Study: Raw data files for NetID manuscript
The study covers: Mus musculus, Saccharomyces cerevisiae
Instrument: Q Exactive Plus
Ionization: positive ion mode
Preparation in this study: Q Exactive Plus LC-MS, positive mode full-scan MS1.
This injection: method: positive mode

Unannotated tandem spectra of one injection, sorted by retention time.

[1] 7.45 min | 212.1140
59.060 : 13.5 / 61.002 : 12.6 / 62.982 : 3.8 / 78.028 : 5.4 / 89.024 : 100.0 / 90.000 : 5.7 / 91.113 : 21.6 / 106.051 : 81.0 / 106.068 : 32.1 / 108.081 : 6.9 /
120.030 : 19.9

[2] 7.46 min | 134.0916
56.041 : 3.9 / 59.060 : 5.4 / 59.068 : 6.2 / 66.034 : 4.6 / 72.081 : 10.3 / 79.054 : 9.7 / 80.049 : 35.1 / 81.070 : 41.0 / 86.066 : 42.4 / 86.096 : 100.0 /
87.054 : 39.3 / 87.074 : 48.6 / 87.082 : 30.7 / 88.058 : 3.8 / 88.076 : 4.7 / 93.045 : 28.9 / 105.092 : 7.8 / 106.065 : 11.5 / 107.060 : 61.1 / 116.072 : 42.0 /
116.107 : 14.9 / 117.045 : 4.0

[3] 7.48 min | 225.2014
57.070 : 19.1 / 59.061 : 25.2 / 61.040 : 17.2 / 74.079 : 34.8 / 81.070 : 21.6 / 83.060 : 18.2 / 83.086 : 23.8 / 84.044 : 33.5 / 84.081 : 67.5 / 91.113 : 28.8 /
93.070 : 22.1 / 95.085 : 24.6 / 107.085 : 17.1 / 109.101 : 28.9 / 122.984 : 23.6 / 124.087 : 31.4 / 125.071 : 100.0 / 135.080 : 29.8 / 138.066 : 22.4 / 152.107 : 19.0 /
155.082 : 17.9 / 208.095 : 47.9

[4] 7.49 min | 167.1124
58.056 : 23.8 / 59.060 : 25.9 / 73.075 : 15.1 / 74.079 : 10.0 / 75.017 : 29.2 / 76.021 : 27.7 / 77.033 : 8.2 / 81.045 : 100.0 / 84.081 : 9.7 / 92.044 : 12.8 /
93.047 : 9.1 / 94.065 : 12.5 / 107.085 : 9.7 / 120.066 : 20.6 / 121.076 : 10.1 / 122.060 : 15.1 / 122.071 : 60.9 / 126.128 : 8.1 / 139.098 : 53.4 / 140.082 : 13.1 /
149.071 : 22.7 / 150.055 : 48.9

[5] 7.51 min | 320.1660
58.065 : 37.5 / 69.070 : 18.1 / 70.953 : 5.3 / 81.070 : 31.1 / 83.085 : 7.7 / 88.076 : 14.0 / 91.054 : 98.2 / 93.070 : 13.1 / 96.995 : 30.9 / 97.065 : 5.4 /
109.065 : 49.4 / 126.091 : 7.4 / 127.075 : 5.5 / 128.953 : 21.4 / 137.060 : 14.7 / 141.079 : 14.0 / 154.086 : 100.0 / 155.090 : 6.4 / 163.042 : 5.6 / 182.081 : 5.8 /
187.042 : 6.2 / 228.232 : 5.4

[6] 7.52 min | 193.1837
69.070 : 35.3 / 72.081 : 43.0 / 81.045 : 26.3 / 81.070 : 26.0 / 83.060 : 89.6 / 88.076 : 36.6 / 95.060 : 44.0 / 95.085 : 30.0 / 107.086 : 25.5 / 111.055 : 32.1 /
115.054 : 23.9 / 115.964 : 100.0 / 116.972 : 24.2 / 119.086 : 30.4 / 122.071 : 34.5 / 133.975 : 85.0 / 134.081 : 85.8 / 137.107 : 70.3 / 148.087 : 44.4 / 156.990 : 33.8 /
165.113 : 27.1 / 175.086 : 23.1

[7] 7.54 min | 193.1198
67.054 : 21.8 / 69.070 : 27.0 / 72.081 : 44.8 / 81.045 : 26.2 / 83.060 : 91.9 / 93.070 : 22.5 / 95.060 : 47.4 / 95.086 : 25.5 / 105.070 : 26.8 / 107.085 : 24.3 /
111.055 : 28.4 / 115.054 : 24.6 / 115.964 : 100.0 / 116.972 : 27.4 / 119.086 : 36.0 / 122.071 : 37.9 / 133.975 : 83.8 / 134.081 : 94.6 / 137.107 : 39.8 / 147.117 : 21.7 /
148.087 : 33.6 / 156.991 : 39.9

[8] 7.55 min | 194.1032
58.065 : 25.2 / 87.074 : 4.2 / 91.054 : 3.8 / 95.060 : 7.2 / 95.085 : 3.6 / 107.049 : 13.6 / 132.075 : 3.1 / 134.096 : 3.6 / 135.044 : 100.0 / 138.993 : 12.9 /
145.078 : 8.5 / 148.112 : 17.8 / 149.060 : 5.1 / 150.086 : 3.8 / 152.107 : 8.4 / 166.086 : 4.1 / 176.070 : 6.2 / 176.107 : 10.1

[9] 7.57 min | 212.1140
59.060 : 3.7 / 61.002 : 3.5 / 62.982 : 11.9 / 74.087 : 10.6 / 88.058 : 5.1 / 89.024 : 30.0 / 91.054 : 3.8 / 91.113 : 100.0 / 106.051 : 25.3 / 106.068 : 8.5 /
108.081 : 15.2 / 120.030 : 6.0 / 130.065 : 3.5 / 145.078 : 3.2

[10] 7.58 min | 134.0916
58.065 : 3.6 / 59.060 : 5.8 / 59.068 : 6.5 / 72.081 : 8.2 / 74.060 : 4.2 / 79.054 : 9.0 / 80.049 : 29.4 / 81.070 : 38.9 / 86.066 : 63.6 / 86.096 : 100.0 /
87.054 : 15.6 / 87.074 : 51.7 / 87.082 : 33.7 / 93.045 : 31.1 / 105.092 : 7.2 / 106.065 : 8.1 / 107.060 : 67.7 / 116.072 : 56.1 / 116.107 : 9.6 / 117.045 : 4.0

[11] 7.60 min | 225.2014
56.050 : 14.7 / 69.070 : 16.3 / 74.079 : 24.2 / 81.070 : 24.0 / 83.060 : 25.3 / 83.085 : 16.2 / 84.044 : 24.1 / 84.081 : 51.7 / 91.054 : 17.5 / 91.113 : 25.7 /
95.086 : 18.9 / 107.085 : 16.8 / 109.101 : 16.4 / 122.984 : 19.8 / 124.087 : 27.1 / 125.071 : 100.0 / 135.080 : 19.7 / 138.066 : 18.3 / 155.082 : 23.4 / 202.091 : 44.9 /
207.185 : 22.7 / 208.095 : 19.3

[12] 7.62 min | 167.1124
58.056 : 48.3 / 59.060 : 43.1 / 68.050 : 19.7 / 73.075 : 28.5 / 74.079 : 21.0 / 75.017 : 66.9 / 76.021 : 56.3 / 77.033 : 15.1 / 78.036 : 13.3 / 81.045 : 100.0 /
92.044 : 24.4 / 93.047 : 22.0 / 94.065 : 13.4 / 120.066 : 44.8 / 121.076 : 16.0 / 122.060 : 15.8 / 122.071 : 64.1 / 126.128 : 11.8 / 139.098 : 57.3 / 140.082 : 13.4 /
149.071 : 29.1 / 150.055 : 55.8

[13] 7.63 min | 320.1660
58.065 : 21.7 / 62.982 : 27.3 / 69.070 : 20.2 / 77.070 : 13.3 / 81.070 : 18.6 / 83.085 : 27.0 / 84.081 : 8.4 / 88.076 : 8.0 / 88.980 : 22.9 / 91.054 : 91.0 /
96.995 : 15.2 / 106.999 : 41.6 / 109.065 : 34.9 / 126.091 : 16.7 / 137.060 : 18.1 / 141.079 : 26.7 / 154.086 : 100.0 / 155.090 : 17.2 / 161.020 : 12.3 / 182.994 : 52.1 /
198.104 : 22.9 / 201.004 : 15.6

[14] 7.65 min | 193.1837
69.070 : 27.9 / 72.081 : 37.5 / 73.047 : 21.8 / 81.045 : 23.8 / 83.060 : 100.0 / 86.050 : 36.1 / 91.054 : 27.0 / 95.060 : 57.9 / 105.070 : 39.5 / 107.085 : 35.4 /
111.055 : 27.5 / 115.964 : 95.6 / 116.972 : 41.2 / 119.086 : 26.4 / 120.081 : 22.9 / 122.071 : 35.4 / 133.101 : 21.9 / 133.975 : 88.7 / 134.081 : 87.3 / 137.107 : 58.8 /
148.087 : 35.2 / 156.991 : 34.8

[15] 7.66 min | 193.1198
72.081 : 37.1 / 83.060 : 98.7 / 86.050 : 27.6 / 88.076 : 30.2 / 91.054 : 23.0 / 93.070 : 29.0 / 95.060 : 59.3 / 95.085 : 33.7 / 105.070 : 32.5 / 107.086 : 35.8 /
111.055 : 29.4 / 115.054 : 30.7 / 115.964 : 99.4 / 116.972 : 27.0 / 119.085 : 24.9 / 122.071 : 33.6 / 133.975 : 100.0 / 134.081 : 96.8 / 136.099 : 24.8 / 137.107 : 79.1 /
148.087 : 41.5 / 156.991 : 51.5

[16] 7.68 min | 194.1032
58.065 : 25.9 / 95.060 : 6.7 / 95.085 : 3.9 / 101.061 : 4.8 / 103.077 : 3.1 / 107.049 : 13.2 / 121.089 : 3.3 / 132.075 : 4.6 / 134.096 : 3.7 / 135.044 : 100.0 /
138.993 : 9.2 / 145.078 : 10.6 / 148.112 : 14.8 / 149.060 : 4.5 / 150.086 : 4.9 / 152.107 : 8.2 / 176.070 : 6.4 / 176.107 : 10.2

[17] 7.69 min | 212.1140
62.982 : 3.9 / 74.087 : 10.4 / 89.024 : 7.7 / 91.113 : 100.0 / 106.051 : 7.4 / 106.068 : 3.0 / 108.081 : 11.5

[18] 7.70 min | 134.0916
58.065 : 3.7 / 59.060 : 3.9 / 59.068 : 5.1 / 66.034 : 3.6 / 72.081 : 12.6 / 79.054 : 7.8 / 80.049 : 37.5 / 81.070 : 40.6 / 86.066 : 44.1 / 86.096 : 100.0 /
87.054 : 7.2 / 87.074 : 44.3 / 87.082 : 30.6 / 93.045 : 27.2 / 105.092 : 5.0 / 106.065 : 8.0 / 107.060 : 61.4 / 116.072 : 44.1 / 116.107 : 7.6

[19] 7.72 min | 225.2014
55.055 : 12.7 / 59.061 : 12.6 / 67.054 : 15.2 / 69.070 : 12.4 / 74.079 : 21.4 / 81.070 : 14.8 / 83.060 : 18.2 / 83.085 : 16.9 / 84.044 : 21.3 / 84.081 : 49.0 /
91.113 : 19.9 / 93.070 : 11.7 / 95.060 : 12.7 / 95.085 : 15.9 / 109.065 : 11.7 / 109.101 : 12.6 / 122.984 : 19.0 / 124.087 : 20.2 / 125.071 : 100.0 / 135.080 : 13.4 /
138.066 : 16.8 / 202.091 : 14.3

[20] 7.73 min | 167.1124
58.056 : 41.4 / 59.060 : 49.9 / 68.050 : 97.8 / 73.075 : 31.9 / 74.079 : 22.8 / 75.017 : 66.1 / 76.021 : 60.7 / 78.036 : 17.5 / 81.045 : 100.0 / 92.044 : 25.1 /
93.047 : 19.9 / 94.065 : 17.9 / 107.085 : 19.8 / 120.066 : 44.5 / 121.076 : 18.2 / 122.060 : 18.0 / 122.071 : 68.9 / 126.128 : 33.3 / 139.098 : 58.6 / 149.023 : 14.8 /
149.071 : 32.9 / 150.055 : 57.9

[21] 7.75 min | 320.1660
58.065 : 30.8 / 69.070 : 12.8 / 70.954 : 4.9 / 74.079 : 5.1 / 77.070 : 22.7 / 81.070 : 33.4 / 83.086 : 11.8 / 84.081 : 5.3 / 91.054 : 72.1 / 93.070 : 5.9 /
96.995 : 16.8 / 109.065 : 30.6 / 126.091 : 6.0 / 128.953 : 14.3 / 137.060 : 14.8 / 141.078 : 7.8 / 154.086 : 100.0 / 155.090 : 5.6 / 166.086 : 13.0 / 198.104 : 26.6 /
199.107 : 14.5 / 320.170 : 6.9

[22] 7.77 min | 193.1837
57.070 : 15.8 / 69.070 : 12.5 / 72.081 : 12.8 / 81.070 : 15.0 / 83.060 : 50.4 / 88.076 : 13.3 / 91.054 : 12.2 / 93.070 : 17.4 / 95.060 : 32.2 / 95.085 : 12.4 /
107.085 : 20.3 / 111.055 : 16.7 / 115.964 : 59.6 / 116.972 : 15.5 / 120.081 : 19.9 / 133.101 : 13.6 / 133.975 : 33.2 / 134.081 : 35.8 / 136.100 : 17.7 / 137.107 : 100.0 /
148.087 : 25.5 / 156.991 : 20.7

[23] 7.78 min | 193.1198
72.081 : 13.8 / 81.045 : 15.9 / 83.060 : 48.6 / 88.076 : 14.4 / 91.054 : 15.9 / 93.070 : 15.8 / 95.060 : 26.4 / 96.081 : 14.3 / 107.085 : 17.2 / 111.055 : 16.5 /
115.054 : 16.6 / 115.964 : 65.1 / 116.972 : 17.5 / 120.081 : 18.6 / 122.071 : 13.6 / 133.975 : 42.9 / 134.081 : 38.0 / 134.096 : 13.8 / 136.099 : 17.2 / 137.107 : 100.0 /
148.087 : 17.7 / 156.991 : 19.1

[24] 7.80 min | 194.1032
58.065 : 26.0 / 95.060 : 7.4 / 95.085 : 3.4 / 107.049 : 12.7 / 134.096 : 3.0 / 135.044 : 100.0 / 138.993 : 14.4 / 148.112 : 14.2 / 149.060 : 4.1 / 152.107 : 9.8 /
162.009 : 3.3 / 166.086 : 3.7 / 176.070 : 6.5 / 176.107 : 8.7

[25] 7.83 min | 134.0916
59.068 : 5.9 / 72.081 : 11.2 / 79.054 : 5.7 / 80.049 : 29.8 / 81.070 : 42.9 / 86.066 : 27.9 / 86.096 : 100.0 / 87.054 : 6.0 / 87.074 : 44.8 / 87.082 : 31.7 /
93.045 : 24.4 / 105.092 : 7.6 / 106.065 : 8.9 / 107.060 : 52.3 / 116.072 : 28.0 / 116.107 : 8.6

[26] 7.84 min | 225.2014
55.018 : 5.6 / 59.061 : 6.1 / 74.078 : 13.0 / 81.070 : 13.1 / 82.053 : 11.1 / 83.060 : 15.6 / 83.085 : 18.5 / 84.044 : 17.4 / 84.081 : 38.3 / 91.054 : 10.6 /
91.113 : 22.3 / 93.070 : 9.9 / 95.086 : 13.4 / 100.112 : 6.3 / 109.101 : 6.5 / 119.086 : 5.6 / 122.984 : 10.2 / 124.087 : 20.3 / 125.071 : 100.0 / 135.080 : 12.9 /
169.101 : 10.9 / 202.091 : 9.6

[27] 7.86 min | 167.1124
58.056 : 16.1 / 59.060 : 19.3 / 68.050 : 71.8 / 69.045 : 13.6 / 75.017 : 29.4 / 76.021 : 20.1 / 81.045 : 100.0 / 81.070 : 15.8 / 93.070 : 20.5 / 94.065 : 14.6 /
107.086 : 31.5 / 120.066 : 16.4 / 121.076 : 23.6 / 121.101 : 17.4 / 122.060 : 21.9 / 122.071 : 64.5 / 125.071 : 14.0 / 126.128 : 29.1 / 139.098 : 42.4 / 149.023 : 21.7 /
149.071 : 39.1 / 150.055 : 68.9

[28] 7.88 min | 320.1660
58.065 : 23.0 / 59.061 : 6.1 / 62.982 : 5.4 / 69.070 : 8.2 / 70.954 : 7.0 / 74.078 : 20.6 / 79.054 : 7.1 / 81.070 : 26.0 / 83.085 : 17.5 / 84.081 : 8.2 /
91.054 : 71.4 / 93.070 : 8.6 / 96.995 : 33.1 / 109.065 : 33.0 / 126.091 : 15.6 / 127.075 : 7.4 / 128.953 : 66.2 / 137.060 : 23.7 / 141.078 : 19.7 / 154.086 : 100.0 /
182.081 : 7.1 / 228.232 : 5.9

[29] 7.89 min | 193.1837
57.070 : 18.3 / 69.070 : 19.8 / 81.045 : 18.5 / 83.060 : 75.4 / 88.076 : 19.2 / 95.060 : 29.4 / 95.086 : 18.0 / 105.070 : 20.6 / 107.085 : 23.2 / 111.055 : 18.8 /
115.964 : 79.0 / 116.972 : 25.8 / 120.081 : 28.9 / 122.071 : 19.5 / 133.975 : 74.6 / 134.060 : 18.4 / 134.068 : 34.0 / 134.081 : 41.3 / 136.100 : 21.2 / 137.107 : 100.0 /
148.087 : 34.4 / 156.991 : 23.4

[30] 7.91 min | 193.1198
69.070 : 26.4 / 81.045 : 23.8 / 83.060 : 84.8 / 88.076 : 31.7 / 95.060 : 31.2 / 95.086 : 19.7 / 105.070 : 33.1 / 106.073 : 31.8 / 111.055 : 27.0 / 115.964 : 95.2 /
116.972 : 34.7 / 119.086 : 20.8 / 120.081 : 23.3 / 133.065 : 22.8 / 133.975 : 76.1 / 134.068 : 53.6 / 134.081 : 50.4 / 135.080 : 21.2 / 136.099 : 32.2 / 137.107 : 100.0 /
148.087 : 36.4 / 156.990 : 36.8

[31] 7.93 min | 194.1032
58.065 : 26.0 / 72.081 : 3.2 / 95.060 : 5.9 / 95.086 : 3.3 / 107.049 : 16.9 / 121.089 : 3.9 / 134.096 : 3.7 / 135.044 : 100.0 / 138.993 : 18.4 / 148.112 : 16.4 /
149.060 : 5.0 / 152.107 : 16.7 / 162.009 : 3.6 / 176.070 : 6.8 / 176.107 : 9.3

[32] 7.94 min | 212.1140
68.050 : 17.4 / 74.087 : 13.7 / 89.024 : 5.9 / 91.054 : 4.0 / 91.113 : 100.0 / 106.051 : 5.7 / 108.081 : 20.0 / 112.112 : 17.1 / 124.112 : 4.1 / 153.139 : 16.2

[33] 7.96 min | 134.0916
59.060 : 5.1 / 59.068 : 3.9 / 66.034 : 4.6 / 70.065 : 3.9 / 72.081 : 7.9 / 79.054 : 4.1 / 80.049 : 25.9 / 81.070 : 44.7 / 86.066 : 14.5 / 86.096 : 100.0 /
87.074 : 41.0 / 87.082 : 27.9 / 90.091 : 4.6 / 93.045 : 24.2 / 105.092 : 4.4 / 106.065 : 5.9 / 107.060 : 51.6 / 116.072 : 14.8 / 116.107 : 9.6

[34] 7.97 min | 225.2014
59.061 : 14.5 / 61.040 : 18.3 / 67.054 : 15.0 / 81.070 : 26.6 / 82.053 : 15.0 / 83.060 : 25.4 / 83.085 : 20.7 / 84.044 : 18.4 / 84.081 : 72.0 / 88.058 : 18.7 /
91.113 : 64.9 / 95.085 : 24.1 / 96.995 : 20.4 / 100.112 : 16.0 / 105.070 : 17.9 / 107.086 : 16.1 / 122.984 : 25.6 / 124.087 : 26.2 / 125.071 : 100.0 / 135.067 : 16.4 /
180.102 : 16.9 / 207.149 : 20.6

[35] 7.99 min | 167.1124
55.055 : 18.5 / 68.050 : 26.1 / 79.054 : 24.4 / 81.045 : 100.0 / 81.070 : 23.4 / 93.070 : 24.9 / 94.065 : 17.3 / 107.085 : 42.7 / 109.065 : 19.7 / 121.016 : 27.9 /
121.076 : 33.6 / 122.060 : 26.2 / 122.071 : 69.7 / 125.071 : 16.9 / 125.090 : 17.5 / 126.128 : 17.7 / 139.027 : 16.4 / 139.098 : 55.0 / 149.023 : 25.1 / 149.071 : 48.9 /
150.055 : 69.0 / 167.109 : 16.9

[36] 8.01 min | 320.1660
56.050 : 3.6 / 58.065 : 17.2 / 69.070 : 4.0 / 70.954 : 3.7 / 81.070 : 13.4 / 83.085 : 6.2 / 84.081 : 4.5 / 91.054 : 53.7 / 93.070 : 12.6 / 96.995 : 13.5 /
105.070 : 3.7 / 109.065 : 22.5 / 109.101 : 4.7 / 120.011 : 3.4 / 126.091 : 5.9 / 127.075 : 5.8 / 128.953 : 100.0 / 137.060 : 10.0 / 141.078 : 17.5 / 154.086 : 73.1 /
182.081 : 6.2 / 320.170 : 3.5

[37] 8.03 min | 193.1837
58.065 : 27.5 / 81.070 : 15.2 / 83.060 : 48.4 / 95.060 : 23.4 / 105.070 : 46.4 / 106.073 : 69.3 / 107.086 : 16.3 / 111.055 : 13.6 / 115.964 : 53.0 / 116.972 : 12.6 /
122.071 : 16.2 / 131.091 : 11.8 / 133.065 : 39.6 / 133.101 : 11.0 / 133.975 : 42.5 / 134.060 : 28.7 / 134.068 : 100.0 / 134.081 : 22.6 / 137.107 : 14.8 / 148.087 : 15.6 /
148.112 : 11.5 / 156.991 : 12.4

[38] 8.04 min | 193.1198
58.065 : 22.2 / 83.060 : 54.2 / 88.076 : 14.3 / 93.070 : 12.9 / 95.060 : 26.4 / 95.086 : 14.7 / 105.070 : 42.7 / 106.073 : 59.1 / 107.086 : 17.6 / 111.055 : 17.0 /
115.964 : 62.0 / 116.972 : 17.1 / 131.091 : 14.1 / 133.065 : 41.0 / 133.975 : 49.3 / 134.060 : 26.5 / 134.068 : 100.0 / 134.081 : 36.4 / 135.080 : 15.2 / 137.107 : 18.7 /
148.087 : 28.4 / 156.991 : 24.5

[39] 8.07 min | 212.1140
55.054 : 5.2 / 56.050 : 6.0 / 57.034 : 5.7 / 59.061 : 6.1 / 68.050 : 65.3 / 74.087 : 5.0 / 82.065 : 5.5 / 83.085 : 7.9 / 84.081 : 5.2 / 89.024 : 15.3 /
91.054 : 16.6 / 91.113 : 46.7 / 93.070 : 5.5 / 95.085 : 5.5 / 106.051 : 14.0 / 108.081 : 100.0 / 112.112 : 70.1 / 124.112 : 19.1 / 130.123 : 11.7 / 140.991 : 8.4 /
153.139 : 69.5 / 170.118 : 6.4

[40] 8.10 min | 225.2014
55.055 : 32.5 / 59.060 : 22.1 / 61.040 : 20.2 / 62.982 : 23.6 / 67.054 : 29.4 / 69.070 : 20.5 / 81.070 : 29.5 / 82.052 : 25.2 / 83.060 : 20.0 / 83.085 : 39.2 /
84.044 : 20.1 / 84.081 : 90.7 / 88.058 : 28.6 / 91.113 : 100.0 / 95.085 : 30.3 / 100.112 : 24.1 / 109.101 : 28.3 / 122.984 : 41.6 / 123.080 : 21.4 / 125.071 : 84.4 /
135.080 : 29.9 / 180.102 : 26.6

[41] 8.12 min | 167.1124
79.054 : 9.7 / 81.045 : 100.0 / 81.070 : 10.2 / 93.070 : 10.2 / 94.065 : 11.2 / 107.086 : 16.9 / 109.065 : 10.4 / 109.067 : 10.9 / 121.016 : 12.9 / 121.076 : 10.8 /
122.060 : 14.8 / 122.071 : 59.1 / 123.079 : 10.3 / 124.087 : 14.8 / 125.071 : 10.1 / 125.090 : 9.6 / 139.098 : 29.3 / 140.082 : 10.5 / 149.023 : 11.0 / 149.071 : 21.2 /
150.055 : 45.7 / 167.109 : 9.2

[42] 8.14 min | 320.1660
55.055 : 3.8 / 58.065 : 11.7 / 81.070 : 12.5 / 84.081 : 3.1 / 88.076 : 9.0 / 91.054 : 40.7 / 96.995 : 4.6 / 109.065 : 23.8 / 126.091 : 5.0 / 128.953 : 100.0 /
137.060 : 5.3 / 141.078 : 14.3 / 154.086 : 46.7

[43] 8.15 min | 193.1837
58.065 : 24.3 / 74.079 : 11.6 / 83.060 : 59.0 / 91.054 : 16.8 / 95.060 : 18.8 / 105.070 : 49.5 / 106.073 : 70.5 / 107.085 : 17.1 / 111.055 : 13.8 / 115.964 : 55.5 /
116.972 : 18.0 / 122.071 : 16.2 / 133.065 : 33.7 / 133.975 : 54.2 / 134.060 : 38.4 / 134.068 : 100.0 / 134.081 : 35.0 / 134.096 : 13.9 / 135.080 : 22.1 / 137.107 : 14.4 /
148.087 : 20.7 / 156.991 : 22.0

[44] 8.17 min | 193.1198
58.065 : 26.6 / 69.070 : 13.4 / 81.070 : 12.9 / 83.060 : 54.4 / 88.076 : 12.1 / 95.060 : 16.0 / 105.070 : 37.0 / 106.073 : 58.5 / 107.085 : 12.6 / 111.055 : 11.0 /
115.964 : 53.4 / 116.972 : 12.7 / 119.086 : 15.0 / 122.071 : 15.8 / 133.065 : 39.5 / 133.975 : 39.9 / 134.060 : 46.8 / 134.068 : 100.0 / 134.081 : 35.5 / 135.080 : 19.1 /
148.087 : 18.0 / 156.991 : 15.5

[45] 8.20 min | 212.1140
55.055 : 5.4 / 56.050 : 5.2 / 59.061 : 9.3 / 68.050 : 54.1 / 70.065 : 10.1 / 72.081 : 5.2 / 82.065 : 10.9 / 83.060 : 5.7 / 83.085 : 5.6 / 89.024 : 8.2 /
91.054 : 10.4 / 91.113 : 14.7 / 95.085 : 7.6 / 106.051 : 8.1 / 108.081 : 76.1 / 110.071 : 5.7 / 110.096 : 5.6 / 112.112 : 100.0 / 124.112 : 49.8 / 130.123 : 9.8 /
140.991 : 5.8 / 153.139 : 89.9

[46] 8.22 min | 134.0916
58.065 : 3.1 / 59.068 : 3.7 / 72.081 : 9.1 / 79.054 : 6.3 / 80.049 : 21.2 / 81.070 : 37.2 / 86.066 : 3.7 / 86.096 : 100.0 / 87.054 : 4.2 / 87.074 : 33.3 /
87.082 : 19.9 / 88.058 : 3.6 / 90.091 : 4.0 / 93.045 : 18.4 / 105.092 : 3.9 / 106.065 : 5.5 / 107.060 : 38.7 / 116.072 : 3.8 / 116.107 : 9.8

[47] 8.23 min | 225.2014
59.060 : 46.1 / 61.040 : 13.2 / 61.075 : 15.4 / 62.982 : 12.5 / 67.054 : 12.6 / 69.070 : 13.6 / 77.070 : 15.7 / 82.053 : 17.0 / 83.060 : 16.3 / 83.086 : 21.5 /
84.081 : 65.1 / 88.058 : 34.3 / 91.054 : 14.5 / 91.113 : 100.0 / 95.085 : 18.3 / 96.995 : 17.3 / 100.112 : 12.7 / 104.071 : 13.2 / 109.101 : 17.4 / 122.984 : 21.5 /
125.071 : 36.5 / 180.102 : 14.8

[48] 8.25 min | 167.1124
59.061 : 7.8 / 81.045 : 100.0 / 83.060 : 4.1 / 107.085 : 6.7 / 109.065 : 4.4 / 109.067 : 17.6 / 109.076 : 5.3 / 121.016 : 5.5 / 121.076 : 6.9 / 122.071 : 60.1 /
123.079 : 19.1 / 124.087 : 11.6 / 125.071 : 4.0 / 126.094 : 6.1 / 139.098 : 12.7 / 139.123 : 4.4 / 140.082 : 5.4 / 149.023 : 4.1 / 149.071 : 10.2 / 150.055 : 15.2 /
150.094 : 4.7 / 167.110 : 4.5

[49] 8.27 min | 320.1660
58.065 : 4.7 / 62.982 : 3.1 / 70.955 : 3.4 / 81.070 : 8.2 / 83.085 : 4.0 / 84.081 : 3.1 / 91.054 : 43.2 / 93.070 : 4.0 / 96.995 : 8.3 / 109.065 : 14.6 /
126.091 : 3.8 / 128.953 : 100.0 / 137.060 : 8.0 / 141.078 : 12.1 / 154.086 : 62.6 / 182.081 : 3.7

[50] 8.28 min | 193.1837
58.065 : 31.3 / 72.081 : 7.8 / 83.060 : 32.3 / 88.076 : 12.8 / 91.054 : 9.3 / 95.060 : 15.1 / 105.070 : 46.5 / 106.073 : 81.7 / 107.086 : 8.4 / 111.055 : 9.6 /
115.964 : 29.1 / 116.071 : 8.2 / 116.972 : 7.6 / 122.071 : 9.2 / 133.065 : 39.3 / 133.975 : 28.6 / 134.060 : 64.9 / 134.068 : 100.0 / 134.081 : 22.5 / 135.080 : 14.1 /
148.087 : 10.2 / 156.991 : 11.3

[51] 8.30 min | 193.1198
58.065 : 21.5 / 69.070 : 10.3 / 72.081 : 7.8 / 83.060 : 39.5 / 88.076 : 10.8 / 95.060 : 12.1 / 105.070 : 35.9 / 106.073 : 72.4 / 107.086 : 11.4 / 111.055 : 8.9 /
115.964 : 34.4 / 116.972 : 13.2 / 119.086 : 9.1 / 122.071 : 11.1 / 133.065 : 38.1 / 133.975 : 34.2 / 134.060 : 73.7 / 134.068 : 100.0 / 134.081 : 31.2 / 135.080 : 10.3 /
148.087 : 16.7 / 156.991 : 8.7

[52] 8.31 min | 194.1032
58.065 : 27.2 / 95.060 : 6.6 / 107.049 : 14.2 / 134.096 : 3.5 / 135.044 : 100.0 / 138.993 : 12.1 / 148.112 : 11.2 / 149.060 : 4.4 / 152.107 : 7.2 / 162.009 : 3.7 /
176.070 : 6.6 / 176.107 : 8.2

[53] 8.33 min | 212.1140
55.054 : 5.4 / 56.050 : 3.8 / 57.034 : 3.9 / 59.061 : 10.2 / 68.050 : 19.5 / 70.065 : 12.4 / 81.070 : 3.8 / 82.065 : 16.3 / 83.060 : 9.6 / 89.024 : 9.5 /
91.054 : 13.1 / 91.113 : 12.5 / 95.086 : 6.3 / 106.051 : 8.1 / 108.081 : 84.9 / 110.096 : 11.5 / 112.112 : 83.8 / 124.112 : 64.8 / 130.123 : 6.1 / 139.095 : 4.4 /
140.991 : 6.9 / 153.139 : 100.0

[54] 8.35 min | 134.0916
59.068 : 3.9 / 72.081 : 10.3 / 79.054 : 5.9 / 80.049 : 18.7 / 81.070 : 39.7 / 86.066 : 4.3 / 86.096 : 100.0 / 87.074 : 30.8 / 87.082 : 19.0 / 88.076 : 3.2 /
93.045 : 27.4 / 105.092 : 3.9 / 106.065 : 6.7 / 107.060 : 43.5 / 116.107 : 8.3

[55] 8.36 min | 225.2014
57.070 : 7.1 / 59.060 : 25.3 / 61.075 : 12.6 / 62.982 : 12.2 / 69.070 : 13.9 / 74.078 : 7.0 / 77.070 : 13.7 / 81.070 : 22.8 / 83.060 : 17.2 / 83.086 : 15.2 /
84.081 : 58.4 / 88.058 : 24.2 / 91.054 : 13.6 / 91.113 : 100.0 / 95.086 : 13.4 / 100.112 : 11.5 / 104.071 : 17.1 / 107.085 : 12.9 / 109.101 : 15.2 / 125.071 : 26.4 /
138.066 : 12.8 / 207.149 : 12.6

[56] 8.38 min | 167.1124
59.061 : 7.0 / 69.045 : 6.9 / 81.045 : 100.0 / 81.070 : 6.2 / 93.070 : 5.8 / 94.065 : 6.2 / 107.085 : 7.3 / 109.067 : 16.5 / 109.076 : 12.4 / 110.084 : 6.1 /
121.016 : 7.6 / 121.076 : 7.8 / 122.060 : 7.4 / 122.071 : 54.6 / 123.079 : 17.0 / 124.087 : 12.9 / 126.094 : 7.7 / 139.098 : 20.2 / 140.082 : 6.4 / 149.071 : 13.8 /
150.055 : 23.0 / 150.091 : 7.6

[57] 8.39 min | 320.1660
58.065 : 7.3 / 69.070 : 5.1 / 81.070 : 10.3 / 91.054 : 27.7 / 109.065 : 10.1 / 128.953 : 100.0 / 141.079 : 6.5 / 154.086 : 32.7 / 182.081 : 3.2

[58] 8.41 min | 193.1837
58.065 : 27.7 / 72.081 : 22.6 / 83.060 : 100.0 / 86.060 : 24.0 / 88.076 : 34.8 / 95.060 : 31.4 / 95.085 : 19.3 / 105.070 : 39.5 / 106.073 : 41.8 / 107.085 : 19.2 /
111.055 : 18.5 / 115.964 : 84.7 / 119.086 : 19.8 / 122.071 : 20.1 / 133.065 : 23.6 / 133.975 : 71.1 / 134.060 : 49.0 / 134.068 : 51.4 / 134.081 : 71.6 / 135.080 : 21.1 /
148.087 : 31.1 / 156.991 : 26.1

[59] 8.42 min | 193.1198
59.061 : 25.8 / 72.081 : 23.9 / 83.060 : 86.8 / 88.076 : 45.5 / 91.054 : 25.8 / 95.060 : 38.1 / 105.070 : 48.9 / 106.073 : 44.6 / 112.063 : 29.8 / 115.054 : 26.7 /
115.964 : 65.6 / 116.071 : 23.0 / 116.972 : 27.5 / 119.085 : 23.5 / 122.071 : 32.3 / 133.975 : 75.6 / 134.060 : 53.1 / 134.068 : 46.5 / 134.081 : 100.0 / 134.096 : 26.6 /
148.087 : 39.6 / 156.991 : 41.2

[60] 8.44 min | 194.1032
58.065 : 25.3 / 95.060 : 6.4 / 107.049 : 13.2 / 135.044 : 100.0 / 138.993 : 12.6 / 148.112 : 11.1 / 149.060 : 4.3 / 152.107 : 3.7 / 162.009 : 3.7 / 176.070 : 7.2 /
176.107 : 7.1
